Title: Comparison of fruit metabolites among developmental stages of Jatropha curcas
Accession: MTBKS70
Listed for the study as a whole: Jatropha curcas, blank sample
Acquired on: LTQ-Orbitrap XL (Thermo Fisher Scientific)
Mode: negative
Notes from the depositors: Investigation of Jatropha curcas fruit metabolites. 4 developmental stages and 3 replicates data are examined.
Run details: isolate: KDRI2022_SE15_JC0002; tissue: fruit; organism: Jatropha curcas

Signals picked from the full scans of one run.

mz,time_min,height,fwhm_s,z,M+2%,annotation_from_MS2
161.045,8.85,1.8e6,41,-,-,
421.001,8.91,1.5e6,34,1,-,
191.019,8.96,7.0e7,25,1,1,
383.046,8.96,8.6e6,18,-,-,
129.019,8.96,1.4e6,25,1,-,
111.009,8.99,5.9e6,17,1,-,
1021.345,8.99,1.2e6,34,1,-,
111.009,9.16,5.0e6,19,-,-,
179.056,9.30,6.3e6,28,-,-,
225.061,9.41,1.8e7,241,-,-,
394.107,9.53,1.1e6,22,1,4,
348.101,9.56,4.9e6,28,1,4,
605.191,9.56,2.2e6,9,1,-,
134.047,9.62,2.9e6,7,-,-,
549.166,9.62,1.1e6,5,-,-,
191.019,9.65,3.0e7,5,-,-,
133.050,9.65,4.2e6,7,-,-,
695.187,9.65,1.2e6,7,1,-,
854.126,9.65,1.1e6,7,1,-,
203.019,9.67,1.6e6,7,1,-,
395.046,9.67,1.5e6,7,1,-,
191.019,9.73,8.8e7,8,1,1,
383.046,9.73,1.1e7,10,1,2,
111.009,9.73,7.2e6,12,1,-,
129.019,9.73,1.7e6,12,1,-,
1021.345,9.73,1.1e6,15,1,14,
179.056,9.99,5.6e6,17,-,-,
331.066,10.16,1.3e6,14,1,-,
179.056,10.19,5.5e6,16,-,-,
133.050,10.19,1.2e6,23,1,-,
348.101,10.51,5.8e6,161,1,4,
394.107,10.51,1.5e6,104,-,-,
697.210,10.51,1.1e6,104,1,-,
220.959,10.54,3.7e6,166,-,-,
611.142,10.60,7.2e6,14,1,7,
179.056,10.66,5.5e6,26,-,-,
218.962,10.92,5.8e6,166,-,-,
160.956,10.92,1.6e6,125,-,-,
179.056,11.40,5.9e6,35,-,-,
289.067,11.63,1.8e7,12,1,2,
243.062,11.63,9.9e6,10,1,1,
592.170,11.63,6.3e6,12,1,3,
463.030,11.63,2.5e6,10,1,65,
279.038,11.63,1.9e6,12,1,30,
117.019,11.69,4.9e6,7,-,-,
361.088,11.69,3.2e6,9,1,-,
765.228,11.71,1.5e6,9,1,8,
147.030,11.74,3.0e6,19,1,-,
117.019,11.86,1.4e7,10,-,-,
466.127,11.86,1.5e6,14,1,4,
160.956,11.98,1.1e6,9,-,-,
346.055,12.04,2.5e6,7,1,-,
160.956,12.07,1.3e6,18,-,-,
179.056,12.12,4.7e6,16,-,-,
161.045,12.15,3.9e6,33,-,-,
115.003,12.15,3.3e6,5,-,-,
174.077,12.18,2.9e6,12,1,-,
331.066,12.21,3.9e6,11,1,2,
493.118,12.30,2.2e6,7,1,3,
115.003,12.33,1.0e7,14,1,1,
464.112,12.33,3.3e6,18,-,-,
231.014,12.33,2.4e6,12,1,-,
161.009,12.33,1.6e6,16,1,-,
334.972,12.33,1.1e6,16,1,60,
160.956,12.36,1.2e6,15,-,-,
382.099,12.39,7.1e6,7,1,-,
312.094,12.42,1.4e7,9,1,1,
615.197,12.42,3.1e6,9,1,-,
302.065,12.42,1.4e6,9,1,26,
486.057,12.42,1.4e6,9,1,58,
339.129,12.45,1.1e6,12,1,-,
680.175,12.53,3.4e6,11,-,-,
551.035,12.53,1.7e6,29,1,-,
367.043,12.56,1.3e6,31,-,-,
614.157,12.69,1.6e6,9,1,5,
663.139,12.74,1.1e8,17,1,8,
995.213,12.74,1.1e7,16,1,9,
1327.287,12.74,2.6e6,12,2,-,
1493.322,12.74,1.4e6,12,2,-,
331.066,12.77,7.0e7,24,1,2,
680.175,12.85,3.5e6,12,1,6,
160.956,13.01,1.5e6,80,1,-,
179.056,13.04,4.8e6,32,-,-,
394.107,13.04,1.1e6,75,-,-,
295.103,13.13,2.9e6,10,1,-,
627.176,13.16,1.5e6,9,1,5,
367.043,13.19,1.2e6,12,1,30,
331.066,13.21,2.9e7,17,1,2,
663.139,13.21,1.0e7,10,1,4,
680.175,13.21,2.9e6,14,1,6,
271.045,13.21,2.1e6,12,1,-,
377.071,13.21,2.1e6,8,1,-,
551.035,13.21,1.3e6,12,1,66,
169.014,13.30,1.2e6,17,-,-,
411.022,13.41,1.2e6,15,-,-,
490.979,13.44,5.0e6,14,1,6,
244.986,13.44,4.8e6,14,-,-,
218.962,13.47,5.8e6,82,-,-,C8H5Cl2O3-
348.101,13.47,5.7e6,75,-,-,
179.056,13.47,4.8e6,31,-,-,
